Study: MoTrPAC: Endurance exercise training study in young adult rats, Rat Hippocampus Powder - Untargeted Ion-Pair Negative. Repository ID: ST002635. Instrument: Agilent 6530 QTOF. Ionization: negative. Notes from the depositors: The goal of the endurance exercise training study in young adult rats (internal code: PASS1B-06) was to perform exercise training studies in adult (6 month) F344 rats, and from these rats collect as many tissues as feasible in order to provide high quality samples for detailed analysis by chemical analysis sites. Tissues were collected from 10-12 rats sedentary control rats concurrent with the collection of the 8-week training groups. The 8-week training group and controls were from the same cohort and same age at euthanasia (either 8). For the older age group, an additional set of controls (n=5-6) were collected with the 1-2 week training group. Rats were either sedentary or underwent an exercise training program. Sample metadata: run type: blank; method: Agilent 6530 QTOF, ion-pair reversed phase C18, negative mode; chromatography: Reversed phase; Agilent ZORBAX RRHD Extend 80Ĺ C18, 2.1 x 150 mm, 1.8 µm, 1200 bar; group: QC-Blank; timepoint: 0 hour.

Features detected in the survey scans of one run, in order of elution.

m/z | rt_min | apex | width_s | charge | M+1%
1096.992 | 14.44 | 1.8e3 | 6 | - | -
617.273 | 14.44 | 1.7e3 | 7 | 1 | 62
988.992 | 14.44 | 1.7e3 | 16 | - | -
999.997 | 14.44 | 1.6e3 | 13 | - | -
464.120 | 14.44 | 1.4e3 | 7 | - | -
939.994 | 14.44 | 1.4e3 | 7 | - | -
923.989 | 14.44 | 1.4e3 | 7 | 1 | 71
951.997 | 14.44 | 1.3e3 | 18 | - | -
935.993 | 14.44 | 1.1e3 | 11 | - | -
877.993 | 14.44 | 1.0e3 | 11 | - | -
1128.997 | 14.46 | 1.8e3 | 13 | - | -
964.003 | 14.46 | 1.8e3 | 21 | - | -
787.225 | 14.46 | 1.7e3 | 7 | - | -
468.095 | 14.46 | 1.7e3 | 7 | - | -
461.144 | 14.46 | 1.6e3 | 11 | - | -
1062.986 | 14.46 | 1.6e3 | 8 | - | -
938.005 | 14.46 | 1.6e3 | 30 | - | -
1164.999 | 14.46 | 1.5e3 | 13 | - | -
551.015 | 14.46 | 1.5e3 | 34 | - | -
1014.992 | 14.46 | 1.3e3 | 11 | - | -
913.999 | 14.46 | 1.3e3 | 23 | - | -
808.992 | 14.46 | 1.3e3 | 9 | - | -
916.002 | 14.46 | 1.2e3 | 28 | - | -
447.301 | 14.46 | 7.0e2 | 9 | - | -
1122.010 | 14.47 | 2.0e3 | 13 | - | -
1136.026 | 14.47 | 2.0e3 | 36 | - | -
1060.012 | 14.47 | 2.0e3 | 21 | - | -
1008.007 | 14.47 | 1.9e3 | 16 | - | -
1173.002 | 14.47 | 1.7e3 | 8 | - | -
1189.000 | 14.47 | 1.7e3 | 7 | - | -
984.977 | 14.47 | 1.6e3 | 9 | - | -
305.014 | 14.47 | 1.5e3 | 13 | - | -
949.995 | 14.47 | 1.5e3 | 15 | - | -
542.295 | 14.47 | 1.5e3 | 10 | - | -
1181.017 | 14.47 | 1.4e3 | 9 | - | -
893.985 | 14.47 | 1.3e3 | 8 | - | -
1045.014 | 14.47 | 1.3e3 | 8 | - | -
945.999 | 14.47 | 1.2e3 | 15 | - | -
328.186 | 14.47 | 1.1e3 | 7 | - | -
499.281 | 14.47 | 8.6e2 | 16 | - | -
1142.014 | 14.49 | 2.1e3 | 30 | - | -
1094.014 | 14.49 | 2.1e3 | 11 | - | -
1146.016 | 14.49 | 2.0e3 | 34 | - | -
1112.016 | 14.49 | 2.0e3 | 13 | - | -
1039.998 | 14.49 | 2.0e3 | 6 | 1 | 58
976.002 | 14.49 | 1.9e3 | 15 | - | -
1195.006 | 14.49 | 1.9e3 | 15 | - | -
512.292 | 14.49 | 1.8e3 | 16 | - | -
390.297 | 14.49 | 1.7e3 | 7 | - | -
1175.000 | 14.49 | 1.7e3 | 9 | - | -
1011.999 | 14.49 | 1.7e3 | 12 | - | -
1036.014 | 14.49 | 1.7e3 | 10 | - | -
1022.006 | 14.49 | 1.6e3 | 15 | - | -
1018.015 | 14.49 | 1.6e3 | 13 | - | -
1046.998 | 14.49 | 1.4e3 | 15 | - | -
889.001 | 14.49 | 9.4e2 | 7 | - | -
903.995 | 14.49 | 9.2e2 | 10 | - | -
891.001 | 14.49 | 8.8e2 | 7 | - | -
473.331 | 14.49 | 8.6e2 | 6 | - | -
896.990 | 14.49 | 7.4e2 | 8 | - | -
1126.003 | 14.51 | 2.1e3 | 13 | - | -
1058.011 | 14.51 | 1.9e3 | 10 | - | -
1098.006 | 14.51 | 1.8e3 | 11 | - | -
1128.014 | 14.51 | 1.8e3 | 11 | - | -
1086.009 | 14.51 | 1.7e3 | 13 | - | -
1116.997 | 14.51 | 1.7e3 | 14 | - | -
1186.014 | 14.51 | 1.6e3 | 9 | - | -
947.991 | 14.51 | 1.4e3 | 11 | - | -
377.179 | 14.51 | 1.3e3 | 32 | - | -
491.304 | 14.51 | 1.2e3 | 21 | - | -
901.993 | 14.51 | 1.2e3 | 9 | - | -
932.995 | 14.51 | 9.1e2 | 10 | - | -
961.012 | 14.51 | 8.0e2 | 6 | - | -
630.494 | 14.51 | 7.4e2 | 8 | - | -
1090.010 | 14.52 | 2.1e3 | 12 | - | -
990.981 | 14.52 | 1.8e3 | 9 | - | -
1180.026 | 14.52 | 1.8e3 | 8 | - | -
1106.019 | 14.52 | 1.8e3 | 23 | - | -
1004.001 | 14.52 | 1.5e3 | 8 | - | -
1177.022 | 14.52 | 1.5e3 | 11 | - | -
968.990 | 14.52 | 1.1e3 | 18 | - | -
598.954 | 14.52 | 1.1e3 | 28 | - | -
953.015 | 14.54 | 2.1e3 | 7 | - | -
1082.016 | 14.54 | 2.1e3 | 34 | - | -
1066.025 | 14.54 | 1.9e3 | 17 | - | -
553.991 | 14.54 | 1.8e3 | 23 | - | -
1150.031 | 14.54 | 1.5e3 | 24 | - | -
554.288 | 14.54 | 1.4e3 | 8 | - | -
1002.013 | 14.54 | 1.3e3 | 19 | - | -
936.009 | 14.54 | 1.1e3 | 15 | - | -
917.999 | 14.54 | 1.1e3 | 9 | - | -
469.277 | 14.54 | 8.9e2 | 5 | - | -
897.992 | 14.54 | 8.2e2 | 12 | - | -
1144.013 | 14.56 | 1.9e3 | 18 | - | -
1024.011 | 14.56 | 1.6e3 | 7 | - | -
571.315 | 14.56 | 1.5e3 | 9 | - | -
727.571 | 14.56 | 1.5e3 | 9 | - | -
973.998 | 14.56 | 1.2e3 | 8 | - | -
912.995 | 14.56 | 1.2e3 | 11 | - | -
1097.010 | 14.56 | 1.1e3 | 6 | - | -
477.943 | 14.56 | 1.1e3 | 6 | - | -
811.572 | 14.56 | 8.4e2 | 12 | - | -
1134.026 | 14.57 | 1.9e3 | 6 | - | -
323.160 | 14.57 | 1.2e3 | 5 | - | -
1183.026 | 14.57 | 1.2e3 | 11 | - | -
283.230 | 14.57 | 1.2e3 | 4 | - | -
551.304 | 14.57 | 1.1e3 | 12 | - | -
893.999 | 14.57 | 1.1e3 | 9 | - | -
1063.002 | 14.57 | 1.1e3 | 6 | - | -
1039.203 | 14.57 | 9.8e2 | 7 | - | -
556.266 | 14.59 | 1.9e3 | 22 | - | -
280.153 | 14.59 | 1.2e3 | 7 | - | -
1091.015 | 14.59 | 1.1e3 | 10 | - | -
587.315 | 14.59 | 9.6e2 | 10 | - | -
495.320 | 14.61 | 1.3e3 | 6 | - | -
328.189 | 14.61 | 1.2e3 | 7 | - | -
1153.026 | 14.61 | 1.0e3 | 19 | - | -
1078.992 | 14.61 | 1.0e3 | 5 | - | -
635.995 | 14.61 | 1.0e3 | 7 | - | -
346.286 | 14.61 | 9.1e2 | 14 | - | -
1160.146 | 14.61 | 6.9e2 | 10 | - | -
632.283 | 14.62 | 1.5e3 | 13 | - | -
1062.018 | 14.62 | 1.4e3 | 18 | - | -
1158.032 | 14.62 | 1.4e3 | 16 | - | -
1148.044 | 14.62 | 1.3e3 | 11 | - | -
1121.023 | 14.62 | 1.3e3 | 10 | - | -
1083.013 | 14.62 | 1.1e3 | 5 | - | -
968.018 | 14.62 | 1.0e3 | 10 | - | -
1074.017 | 14.64 | 1.5e3 | 15 | - | -
1054.026 | 14.64 | 1.2e3 | 10 | - | -
1167.022 | 14.64 | 1.1e3 | 10 | - | -
1031.021 | 14.64 | 9.0e2 | 7 | - | -
1052.029 | 14.66 | 1.5e3 | 6 | - | -
988.029 | 14.66 | 1.4e3 | 10 | - | -
1094.035 | 14.66 | 1.4e3 | 15 | 1 | 63
1086.034 | 14.66 | 1.3e3 | 12 | 1 | 69
976.025 | 14.66 | 1.3e3 | 10 | - | -
1116.041 | 14.66 | 1.2e3 | 12 | - | -
1173.025 | 14.66 | 1.1e3 | 17 | - | -
825.561 | 14.66 | 1.1e3 | 5 | - | -
642.157 | 14.66 | 1.0e3 | 6 | - | -
573.360 | 14.66 | 1.0e3 | 10 | - | -
566.337 | 14.66 | 1.0e3 | 13 | - | -
1105.031 | 14.66 | 9.8e2 | 12 | - | -
1047.021 | 14.66 | 7.8e2 | 10 | - | -
1147.042 | 14.66 | 7.3e2 | 6 | - | -
945.025 | 14.66 | 7.2e2 | 7 | - | -
560.152 | 14.67 | 1.8e3 | 8 | - | -
323.168 | 14.67 | 1.7e3 | 7 | - | -
1040.025 | 14.67 | 1.6e3 | 15 | - | -
563.128 | 14.67 | 1.6e3 | 6 | - | -
1058.024 | 14.67 | 1.6e3 | 18 | - | -
557.177 | 14.67 | 1.5e3 | 6 | - | -
607.378 | 14.67 | 1.5e3 | 7 | - | -
1102.039 | 14.67 | 1.5e3 | 9 | - | -
1128.032 | 14.67 | 1.4e3 | 15 | - | -
1080.032 | 14.67 | 1.4e3 | 10 | - | -
1188.045 | 14.67 | 1.4e3 | 11 | - | -
1071.217 | 14.67 | 1.4e3 | 6 | - | -
100.933 | 14.67 | 1.4e3 | 31 | - | -
645.131 | 14.67 | 1.4e3 | 6 | - | -
1022.026 | 14.67 | 1.4e3 | 4 | - | -
512.309 | 14.67 | 1.3e3 | 8 | - | -
1028.029 | 14.67 | 1.3e3 | 12 | - | -
1064.464 | 14.67 | 1.3e3 | 5 | - | -
483.125 | 14.67 | 1.3e3 | 7 | - | -
653.080 | 14.67 | 1.2e3 | 5 | - | -
225.995 | 14.67 | 1.1e3 | 15 | - | -
817.280 | 14.67 | 1.0e3 | 6 | - | -
1165.036 | 14.67 | 9.3e2 | 15 | - | -
926.025 | 14.67 | 8.9e2 | 5 | - | -
1149.439 | 14.67 | 8.8e2 | 6 | - | -
1021.019 | 14.67 | 8.1e2 | 18 | - | -
556.289 | 14.69 | 1.9e3 | 13 | - | -
647.330 | 14.69 | 1.8e3 | 6 | - | -
1182.035 | 14.69 | 1.5e3 | 14 | - | -
1138.030 | 14.69 | 1.4e3 | 13 | - | -
1024.031 | 14.69 | 1.4e3 | 15 | - | -
1162.024 | 14.69 | 1.4e3 | 9 | - | -
1112.039 | 14.69 | 1.3e3 | 13 | - | -
994.017 | 14.69 | 1.2e3 | 11 | - | -
1000.018 | 14.69 | 1.2e3 | 17 | - | -
1039.022 | 14.69 | 1.1e3 | 13 | - | -
558.296 | 14.69 | 1.1e3 | 6 | - | -
1103.028 | 14.69 | 1.1e3 | 5 | - | -
1067.026 | 14.69 | 1.0e3 | 11 | - | -
503.377 | 14.69 | 9.9e2 | 13 | - | -
648.105 | 14.69 | 9.5e2 | 5 | - | -
574.314 | 14.69 | 8.0e2 | 12 | - | -
950.024 | 14.69 | 7.6e2 | 6 | - | -
998.021 | 14.69 | 7.3e2 | 14 | - | -
390.312 | 14.71 | 2.1e3 | 19 | - | -
468.285 | 14.71 | 1.7e3 | 18 | - | -
491.322 | 14.71 | 1.7e3 | 33 | - | -
472.339 | 14.71 | 1.7e3 | 17 | - | -
561.357 | 14.71 | 1.5e3 | 19 | 1 | 50
1088.033 | 14.71 | 1.4e3 | 13 | - | -
1142.040 | 14.71 | 1.4e3 | 11 | - | -
1161.035 | 14.71 | 1.2e3 | 5 | - | -
1012.016 | 14.71 | 1.2e3 | 13 | - | -
1018.026 | 14.71 | 1.2e3 | 17 | - | -
1098.025 | 14.71 | 1.2e3 | 10 | - | -
402.299 | 14.71 | 1.1e3 | 8 | - | -
131.944 | 14.71 | 1.1e3 | 21 | - | -
1125.029 | 14.71 | 9.6e2 | 8 | - | -
806.620 | 14.71 | 9.5e2 | 17 | - | -
1179.042 | 14.71 | 8.3e2 | 7 | - | -
1015.021 | 14.71 | 8.3e2 | 14 | - | -
1131.031 | 14.71 | 7.2e2 | 6 | - | -
1120.032 | 14.72 | 1.5e3 | 14 | - | -
1114.036 | 14.72 | 1.2e3 | 9 | - | -
1171.026 | 14.72 | 9.7e2 | 15 | - | -
1159.019 | 14.72 | 9.5e2 | 18 | - | -
701.288 | 14.74 | 1.5e3 | 4 | - | -
1052.014 | 14.74 | 1.2e3 | 14 | 1 | 74
403.300 | 14.74 | 8.7e2 | 8 | - | -
977.996 | 14.74 | 8.4e2 | 15 | - | -
1055.021 | 14.74 | 8.1e2 | 8 | - | -
959.197 | 14.76 | 2.0e3 | 4 | - | -
874.218 | 14.76 | 1.7e3 | 6 | - | -
485.279 | 14.76 | 1.6e3 | 8 | - | -
789.243 | 14.76 | 1.4e3 | 5 | - | -
568.352 | 14.76 | 1.3e3 | 21 | - | -
1108.019 | 14.76 | 9.6e2 | 8 | - | -
1120.015 | 14.76 | 9.5e2 | 15 | - | -
966.005 | 14.76 | 8.8e2 | 11 | 1 | 63
465.307 | 14.76 | 8.4e2 | 20 | - | -
552.086 | 14.76 | 8.2e2 | 9 | - | -
972.019 | 14.76 | 7.5e2 | 8 | - | -
571.335 | 14.77 | 1.7e3 | 24 | - | -
568.314 | 14.77 | 1.6e3 | 11 | - | -
441.252 | 14.77 | 1.3e3 | 5 | - | -
668.627 | 14.77 | 1.3e3 | 27 | - | -
1178.027 | 14.77 | 1.1e3 | 12 | - | -
824.606 | 14.77 | 1.0e3 | 11 | - | -
529.477 | 14.77 | 9.8e2 | 7 | - | -
1048.020 | 14.77 | 7.2e2 | 8 | - | -
495.323 | 14.79 | 1.5e3 | 7 | - | -
554.353 | 14.79 | 1.3e3 | 10 | - | -
1124.013 | 14.79 | 1.1e3 | 18 | - | -
1063.010 | 14.79 | 1.1e3 | 13 | - | -
1168.023 | 14.79 | 9.9e2 | 14 | - | -
1016.013 | 14.79 | 9.8e2 | 6 | - | -
1084.229 | 14.79 | 9.7e2 | 17 | - | -
1148.023 | 14.79 | 9.2e2 | 16 | - | -
1114.009 | 14.79 | 8.3e2 | 8 | - | -
1138.007 | 14.79 | 8.2e2 | 10 | 1 | 94
413.327 | 14.79 | 8.1e2 | 6 | - | -
1124.202 | 14.79 | 7.8e2 | 5 | - | -
1135.018 | 14.79 | 7.4e2 | 6 | - | -
1181.021 | 14.79 | 7.4e2 | 12 | - | -
836.051 | 14.81 | 1.6e3 | 14 | 1 | 80
565.333 | 14.81 | 1.2e3 | 21 | - | -
744.320 | 14.81 | 1.1e3 | 13 | - | -
457.400 | 14.81 | 8.8e2 | 6 | - | -
565.902 | 14.81 | 8.5e2 | 8 | - | -
298.157 | 14.82 | 1.5e3 | 20 | - | -
382.131 | 14.82 | 1.4e3 | 22 | - | -
1144.022 | 14.82 | 1.3e3 | 12 | - | -
542.304 | 14.82 | 1.3e3 | 22 | - | -
659.342 | 14.82 | 1.1e3 | 10 | - | -
1118.015 | 14.82 | 9.0e2 | 13 | - | -
656.170 | 14.82 | 8.7e2 | 11 | - | -
1177.004 | 14.82 | 7.9e2 | 8 | - | -
402.259 | 14.82 | 7.7e2 | 7 | - | -
1169.205 | 14.82 | 7.6e2 | 10 | - | -
385.312 | 14.82 | 7.1e2 | 23 | - | -
577.143 | 14.84 | 1.5e3 | 12 | - | -
571.193 | 14.84 | 1.4e3 | 9 | - | -
914.275 | 14.84 | 1.2e3 | 17 | - | -
660.346 | 14.84 | 1.1e3 | 17 | - | -
609.258 | 14.84 | 1.1e3 | 7 | - | -
1142.020 | 14.84 | 1.0e3 | 7 | - | -
891.999 | 14.84 | 9.6e2 | 29 | 1 | 68
662.120 | 14.84 | 9.2e2 | 14 | - | -
1184.225 | 14.84 | 8.8e2 | 9 | - | -
1172.022 | 14.84 | 8.2e2 | 13 | - | -
281.249 | 14.84 | 7.3e2 | 13 | - | -
500.280 | 14.86 | 1.9e3 | 13 | - | -
1006.010 | 14.86 | 1.7e3 | 15 | 1 | 66
378.157 | 14.86 | 1.5e3 | 5 | - | -
637.358 | 14.86 | 1.4e3 | 10 | - | -
667.096 | 14.86 | 1.3e3 | 9 | - | -
852.585 | 14.86 | 1.2e3 | 10 | 1 | 70
1131.258 | 14.86 | 1.2e3 | 11 | - | -
621.395 | 14.86 | 1.1e3 | 14 | 1 | 58
869.566 | 14.86 | 9.2e2 | 48 | - | -
653.298 | 14.86 | 8.5e2 | 6 | - | -
985.007 | 14.86 | 8.3e2 | 8 | - | -
574.168 | 14.87 | 1.6e3 | 9 | - | -
1091.995 | 14.87 | 1.3e3 | 12 | - | -
555.306 | 14.87 | 1.3e3 | 17 | - | -
829.296 | 14.87 | 1.2e3 | 17 | - | -
490.193 | 14.87 | 8.5e2 | 7 | - | -
747.095 | 14.87 | 7.6e2 | 8 | - | -
579.346 | 14.89 | 1.4e3 | 12 | - | -
415.353 | 14.89 | 1.4e3 | 7 | - | -
659.145 | 14.89 | 1.2e3 | 8 | - | -
552.329 | 14.89 | 1.2e3 | 14 | - | -
1075.999 | 14.89 | 9.2e2 | 11 | - | -
352.246 | 14.89 | 7.5e2 | 5 | - | -
435.212 | 14.91 | 2.0e3 | 5 | - | -
367.216 | 14.91 | 1.3e3 | 4 | - | -
388.180 | 14.91 | 8.3e2 | 8 | - | -
1116.023 | 14.91 | 8.3e2 | 5 | 1 | 55
1185.225 | 14.91 | 7.9e2 | 7 | - | -
497.143 | 14.92 | 1.1e3 | 11 | - | -
558.299 | 14.92 | 7.2e2 | 7 | - | -
395.150 | 14.94 | 9.0e2 | 30 | - | -
403.305 | 14.94 | 8.9e2 | 13 | - | -
722.043 | 14.94 | 7.9e2 | 10 | - | -
431.987 | 14.96 | 1.4e3 | 15 | - | -
626.346 | 14.96 | 1.2e3 | 12 | - | -
551.326 | 14.96 | 1.1e3 | 21 | - | -
492.326 | 14.96 | 1.0e3 | 15 | - | -
961.304 | 14.96 | 9.4e2 | 12 | - | -
1184.022 | 14.96 | 8.0e2 | 11 | - | -
944.941 | 14.96 | 7.8e2 | 8 | - | -
507.355 | 14.96 | 7.5e2 | 14 | - | -
1161.994 | 14.96 | 7.4e2 | 7 | - | -
554.302 | 14.97 | 2.0e3 | 33 | - | -
280.159 | 14.97 | 1.7e3 | 20 | - | -
115.921 | 14.97 | 1.5e3 | 28 | - | -
552.370 | 14.97 | 7.9e2 | 19 | - | -
804.640 | 14.97 | 7.4e2 | 6 | - | -
690.298 | 14.99 | 1.8e3 | 7 | - | -
471.264 | 14.99 | 1.6e3 | 44 | - | -
585.461 | 14.99 | 1.3e3 | 6 | - | -
677.403 | 14.99 | 1.3e3 | 4 | - | -
630.518 | 14.99 | 1.0e3 | 10 | - | -
954.043 | 14.99 | 8.1e2 | 78 | - | -
828.791 | 14.99 | 7.6e2 | 10 | - | -
571.292 | 14.99 | 7.3e2 | 11 | - | -
860.252 | 15.01 | 1.4e3 | 4 | - | -
775.277 | 15.01 | 1.1e3 | 4 | - | -
307.997 | 15.01 | 1.0e3 | 37 | - | -
1004.001 | 15.01 | 9.5e2 | 16 | - | -
1066.933 | 15.01 | 7.6e2 | 9 | - | -
1128.019 | 15.02 | 8.1e2 | 9 | - | -
869.067 | 15.02 | 7.6e2 | 78 | - | -
470.033 | 15.02 | 7.6e2 | 43 | - | -
1056.007 | 15.02 | 7.3e2 | 8 | - | -
1198.008 | 15.02 | 7.2e2 | 9 | - | -
349.206 | 15.04 | 1.7e3 | 4 | - | -
506.181 | 15.04 | 1.1e3 | 10 | - | -
503.206 | 15.04 | 8.9e2 | 13 | - | -
467.297 | 15.04 | 7.8e2 | 5 | - | -
1173.995 | 15.04 | 7.5e2 | 13 | - | -
1192.012 | 15.04 | 7.4e2 | 11 | - | -
790.587 | 15.04 | 7.0e2 | 20 | - | -
509.290 | 15.06 | 1.5e3 | 4 | - | -
666.301 | 15.06 | 1.1e3 | 6 | - | -
1075.969 | 15.06 | 9.7e2 | 93 | - | -
806.620 | 15.06 | 9.5e2 | 42 | - | -
601.404 | 15.06 | 9.1e2 | 7 | - | -
836.253 | 15.06 | 8.7e2 | 4 | - | -
871.344 | 15.06 | 8.4e2 | 9 | - | -
1019.021 | 15.07 | 1.9e3 | 11 | 1 | 52
1188.980 | 15.07 | 1.7e3 | 12 | - | -
695.311 | 15.07 | 1.0e3 | 3 | - | -
637.062 | 15.07 | 7.3e2 | 61 | - | -
475.329 | 15.09 | 1.9e3 | 25 | - | -
526.460 | 15.09 | 1.3e3 | 7 | - | -
376.369 | 15.09 | 1.2e3 | 9 | - | -
508.223 | 15.11 | 1.6e3 | 9 | - | -
467.108 | 15.11 | 9.1e2 | 7 | - | -
463.329 | 15.11 | 8.4e2 | 14 | - | -
566.501 | 15.12 | 1.3e3 | 5 | - | -
584.349 | 15.12 | 1.1e3 | 18 | - | -
604.920 | 15.12 | 8.2e2 | 19 | - | -
1168.703 | 15.12 | 7.6e2 | 9 | - | -
1189.983 | 15.12 | 7.2e2 | 18 | - | -
457.401 | 15.16 | 1.6e3 | 8 | - | -
367.231 | 15.16 | 1.2e3 | 11 | - | -
347.010 | 15.16 | 1.0e3 | 61 | - | -
718.014 | 15.16 | 9.3e2 | 30 | - | -
492.324 | 15.16 | 7.0e2 | 23 | - | -
722.962 | 15.16 | 7.0e2 | 16 | - | -
382.132 | 15.17 | 8.8e2 | 23 | - | -
982.018 | 15.17 | 7.0e2 | 19 | - | -
476.331 | 15.19 | 9.1e2 | 29 | - | -
489.368 | 15.19 | 9.0e2 | 12 | - | -
692.873 | 15.19 | 7.5e2 | 9 | - | -
467.292 | 15.21 | 1.0e3 | 16 | - | -
566.101 | 15.22 | 1.8e3 | 6 | - | -
760.428 | 15.22 | 1.3e3 | 5 | - | -
697.431 | 15.22 | 1.0e3 | 4 | - | -
689.897 | 15.22 | 9.6e2 | 16 | - | -
131.944 | 15.22 | 7.4e2 | 9 | - | -
469.285 | 15.24 | 1.8e3 | 8 | - | -
357.312 | 15.24 | 1.3e3 | 5 | - | -
572.319 | 15.24 | 9.6e2 | 14 | - | -
565.339 | 15.24 | 8.1e2 | 21 | - | -
63.993 | 15.26 | 2.0e3 | 12 | - | -
526.460 | 15.26 | 1.7e3 | 8 | - | -
566.500 | 15.26 | 1.2e3 | 7 | - | -
599.474 | 15.26 | 7.9e2 | 16 | - | -
768.924 | 15.26 | 7.5e2 | 41 | - | -
353.217 | 15.27 | 9.6e2 | 15 | - | -
478.296 | 15.27 | 8.5e2 | 6 | - | -
